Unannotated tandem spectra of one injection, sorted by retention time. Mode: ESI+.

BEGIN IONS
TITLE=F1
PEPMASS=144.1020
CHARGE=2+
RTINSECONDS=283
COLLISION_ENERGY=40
52.4683 15
60.5275 16
62.3715 18
84.9602 87
123.8590 18
155.1330 18
187.9311 18
216.9342 47
216.9604 100
END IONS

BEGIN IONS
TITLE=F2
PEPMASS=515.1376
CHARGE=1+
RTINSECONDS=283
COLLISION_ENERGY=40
84.0813 8
218.2652 29
271.8084 4
300.9633 10
347.0955 26
515.1359 100
END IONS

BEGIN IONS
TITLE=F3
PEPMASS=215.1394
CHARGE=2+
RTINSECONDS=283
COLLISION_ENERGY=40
70.0659 30
72.0815 63
74.0970 15
84.0448 10
84.9600 16
113.0348 33
116.0709 100
138.0910 10
155.0705 24
157.0258 48
158.9762 10
168.9251 22
169.0613 21
182.9403 11
186.9354 19
200.9512 23
202.0397 10
203.9116 9
215.1397 26
218.2402 9
221.5793 11
221.6004 9
END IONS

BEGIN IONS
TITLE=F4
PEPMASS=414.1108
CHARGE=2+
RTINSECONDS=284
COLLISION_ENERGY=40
69.0340 5
85.0289 10
97.0290 7
98.9758 7
109.0284 5
158.9965 8
182.0339 17
191.0391 8
212.0443 7
217.2113 12
219.0180 12
236.0451 13
242.0545 11
252.0571 7
261.0285 7
263.0608 11
279.0391 9
323.0805 11
333.0839 24
333.5849 6
344.0866 11
414.1093 100
END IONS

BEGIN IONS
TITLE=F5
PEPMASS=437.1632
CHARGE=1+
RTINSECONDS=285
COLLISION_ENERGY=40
275.1093 2
437.1625 100
END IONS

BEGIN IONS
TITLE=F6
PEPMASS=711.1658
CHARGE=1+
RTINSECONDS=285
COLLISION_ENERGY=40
98.9759 28
110.9753 16
118.0199 15
158.9967 30
194.9970 17
201.0072 39
219.0184 72
237.0258 21
261.0294 55
279.0388 75
300.9500 37
300.9834 21
425.2694 16
525.1120 21
596.4285 21
665.1620 100
END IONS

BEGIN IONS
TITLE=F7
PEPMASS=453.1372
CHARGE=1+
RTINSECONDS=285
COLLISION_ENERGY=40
51.9403 3
69.0556 2
97.0278 3
98.9756 4
119.0079 3
180.1857 3
214.0109 3
214.0745 5
214.1160 18
214.1533 6
219.0175 10
237.0286 5
279.0375 4
300.9548 6
333.0838 19
453.1353 100
END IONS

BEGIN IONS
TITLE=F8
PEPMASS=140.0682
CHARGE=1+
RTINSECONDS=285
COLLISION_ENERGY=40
62.3743 100
66.1076 94
94.8818 92
117.5136 92
END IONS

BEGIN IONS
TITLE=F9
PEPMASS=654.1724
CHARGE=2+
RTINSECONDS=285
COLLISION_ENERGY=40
97.0287 31
109.0288 21
127.0390 22
140.0470 34
141.0537 14
145.0490 42
158.9741 9
163.0606 13
203.5790 8
210.9708 10
215.0441 100
234.9904 44
277.0005 49
300.9424 17
300.9774 21
519.0792 14
540.0799 8
541.0874 9
681.1290 48
683.1323 11
811.6711 9
868.6705 8
END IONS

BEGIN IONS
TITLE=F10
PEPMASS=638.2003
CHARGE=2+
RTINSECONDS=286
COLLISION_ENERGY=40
97.0287 49
109.0285 30
127.0389 37
141.0540 17
143.0187 19
145.0492 43
155.0173 17
163.0601 20
169.0345 19
234.0664 27
244.0675 29
245.0498 53
300.9361 23
300.9783 53
305.0719 21
325.0948 100
325.5981 28
343.0898 16
649.1837 90
650.1809 24
710.4940 16
1243.5619 16
END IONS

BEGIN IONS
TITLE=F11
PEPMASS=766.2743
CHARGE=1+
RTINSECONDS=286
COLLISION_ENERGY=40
74.0971 6
140.0682 100
180.1299 4
300.9663 22
END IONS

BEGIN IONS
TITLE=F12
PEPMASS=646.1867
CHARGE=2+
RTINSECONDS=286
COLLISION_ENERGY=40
97.0287 7
98.9756 5
109.0286 7
127.0390 7
145.0497 10
158.9967 6
173.0287 5
182.0335 10
191.0393 5
212.0445 5
219.0179 9
219.8754 5
236.0440 23
242.0549 15
252.0570 13
254.0550 5
261.0272 6
279.0387 6
333.0834 100
333.5853 21
646.1861 23
665.1625 6
END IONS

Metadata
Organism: Triticum aestivum
Instrument: Thermo Q Exactive HF-X Orbitrap
Extract: 80% methanol
Strain: Zhoumai 22
Method: positive polarity, C18
Material: grain
Sample: cultivar: ZM22; sample source: wheat grains
Title: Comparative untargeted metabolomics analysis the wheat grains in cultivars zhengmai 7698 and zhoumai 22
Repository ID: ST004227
